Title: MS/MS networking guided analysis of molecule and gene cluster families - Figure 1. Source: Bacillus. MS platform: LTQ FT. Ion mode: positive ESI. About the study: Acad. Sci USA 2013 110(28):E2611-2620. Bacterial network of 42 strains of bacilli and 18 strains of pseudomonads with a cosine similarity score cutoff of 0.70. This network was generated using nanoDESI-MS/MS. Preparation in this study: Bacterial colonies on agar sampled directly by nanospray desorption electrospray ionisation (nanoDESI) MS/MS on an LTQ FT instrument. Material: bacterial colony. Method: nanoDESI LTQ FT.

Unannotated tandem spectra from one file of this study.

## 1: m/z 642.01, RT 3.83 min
-----
556.846 : 100
625.463 : 40
584.970 : 35
579.432 : 25
622.745 : 24
507.342 : 20
597.467 : 18
363.394 : 16
481.574 : 15
596.574 : 15
557.903 : 15
495.495 : 14
606.667 : 13
614.885 : 13
586.967 : 13
561.548 : 12
586.159 : 12
218.150 : 11
623.790 : 10
601.368 : 10
602.904 : 9
525.608 : 9
537.104 : 8
612.717 : 8
538.362 : 8
536.343 : 7
515.655 : 6
441.214 : 6
-----

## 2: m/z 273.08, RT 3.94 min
-----
255.230 : 100
215.178 : 34
203.231 : 5
227.177 : 5
256.261 : 5
201.252 : 4
161.111 : 4
231.166 : 4
199.225 : 3
245.046 : 3
209.191 : 3
147.162 : 3
191.226 : 2
242.803 : 2
236.221 : 2
185.148 : 2
211.266 : 2
198.126 : 2
237.301 : 2
226.231 : 1
135.179 : 1
107.103 : 1
212.268 : 1
259.247 : 1
105.109 : 1
-----

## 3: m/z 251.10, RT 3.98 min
-----
233.172 : 100
232.162 : 36
117.115 : 31
175.170 : 26
215.181 : 22
191.201 : 21
223.026 : 19
153.076 : 11
193.092 : 10
120.071 : 9
178.213 : 8
209.266 : 7
163.193 : 5
123.080 : 5
139.166 : 5
207.206 : 5
161.163 : 4
234.221 : 3
145.141 : 3
152.161 : 3
173.124 : 3
168.209 : 3
192.131 : 3
162.130 : 2
113.132 : 2
111.065 : 2
154.117 : 2
107.053 : 2
-----

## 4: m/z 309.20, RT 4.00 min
-----
221.265 : 100
291.296 : 91
159.048 : 42
111.141 : 36
175.222 : 34
263.314 : 33
233.096 : 27
273.176 : 19
251.223 : 17
193.149 : 17
235.144 : 15
161.117 : 15
255.240 : 12
234.275 : 10
149.178 : 9
227.251 : 9
208.239 : 8
139.057 : 8
179.113 : 8
224.253 : 8
219.268 : 8
239.168 : 7
191.208 : 7
209.143 : 7
192.153 : 6
199.178 : 6
228.204 : 6
115.145 : 6
-----

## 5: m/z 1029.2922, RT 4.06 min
-----
969.226 : 100
867.305 : 58
970.281 : 40
705.177 : 16
849.304 : 16
868.379 : 13
1011.392 : 7
687.232 : 7
706.344 : 6
850.291 : 5
909.273 : 5
1012.502 : 3
1010.600 : 2
910.259 : 2
688.402 : 2
983.023 : 2
944.432 : 2
992.843 : 2
645.412 : 1
543.247 : 1
939.357 : 1
-----

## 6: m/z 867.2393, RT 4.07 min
-----
807.238 : 100
705.270 : 59
808.304 : 29
849.214 : 24
687.430 : 19
706.249 : 14
525.194 : 11
543.373 : 11
850.215 : 10
847.849 : 6
822.203 : 4
781.851 : 4
820.106 : 4
777.423 : 3
688.425 : 3
747.949 : 3
830.214 : 3
776.303 : 2
792.306 : 2
821.166 : 2
686.574 : 2
836.252 : 2
793.248 : 2
824.544 : 2
780.395 : 2
823.419 : 2
850.987 : 2
747.324 : 2
-----

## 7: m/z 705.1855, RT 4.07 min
-----
645.138 : 100
687.325 : 76
543.239 : 49
525.192 : 32
685.754 : 27
661.077 : 26
688.120 : 25
660.252 : 23
686.524 : 23
646.208 : 22
658.088 : 18
676.449 : 17
363.190 : 13
637.034 : 12
675.468 : 9
659.088 : 9
622.029 : 9
590.192 : 9
621.118 : 8
502.972 : 8
573.677 : 8
594.089 : 7
614.368 : 7
629.219 : 7
631.004 : 7
537.215 : 7
674.279 : 6
591.245 : 6
-----

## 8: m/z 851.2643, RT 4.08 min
-----
689.273 : 100
791.274 : 82
509.269 : 59
527.290 : 58
671.299 : 58
792.369 : 27
690.287 : 23
347.185 : 17
672.402 : 16
528.285 : 11
731.286 : 9
365.152 : 9
833.368 : 9
629.244 : 8
510.272 : 8
467.243 : 5
834.312 : 4
832.628 : 3
732.395 : 3
348.211 : 3
761.307 : 2
468.336 : 2
630.465 : 2
305.220 : 1
366.269 : 1
-----

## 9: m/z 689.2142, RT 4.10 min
-----
527.257 : 100
509.230 : 74
629.241 : 57
347.212 : 32
365.154 : 29
528.383 : 21
510.243 : 14
630.316 : 13
671.297 : 11
467.262 : 7
569.382 : 5
366.248 : 4
348.286 : 4
672.307 : 4
305.250 : 2
670.213 : 2
468.327 : 1
599.257 : 1
570.276 : 1
641.679 : 1
-----

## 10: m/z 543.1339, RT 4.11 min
-----
525.421 : 100
523.816 : 43
524.569 : 40
526.437 : 21
381.056 : 15
497.219 : 14
496.240 : 12
415.118 : 11
483.362 : 10
481.413 : 10
390.175 : 9
363.333 : 8
499.574 : 8
344.210 : 8
479.116 : 8
482.433 : 7
430.945 : 7
495.134 : 7
498.349 : 6
452.253 : 6
427.429 : 6
541.606 : 6
413.450 : 6
425.229 : 5
469.678 : 5
368.196 : 5
438.422 : 5
500.314 : 5
-----

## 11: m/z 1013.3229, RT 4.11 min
-----
953.309 : 100
851.291 : 96
689.313 : 69
833.349 : 53
671.297 : 45
509.276 : 42
954.441 : 34
852.382 : 27
527.246 : 27
834.384 : 17
690.329 : 15
893.270 : 14
347.152 : 11
672.314 : 10
995.404 : 10
791.294 : 10
629.369 : 8
510.364 : 8
365.191 : 5
894.325 : 4
996.325 : 4
467.290 : 4
528.333 : 4
792.384 : 3
993.854 : 2
994.697 : 2
923.432 : 2
630.462 : 2
-----

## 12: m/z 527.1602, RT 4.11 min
-----
365.198 : 100
347.168 : 95
467.219 : 56
509.183 : 38
366.147 : 13
348.221 : 11
468.321 : 10
510.172 : 8
305.235 : 6
185.159 : 4
407.252 : 4
203.157 : 3
437.294 : 2
-----
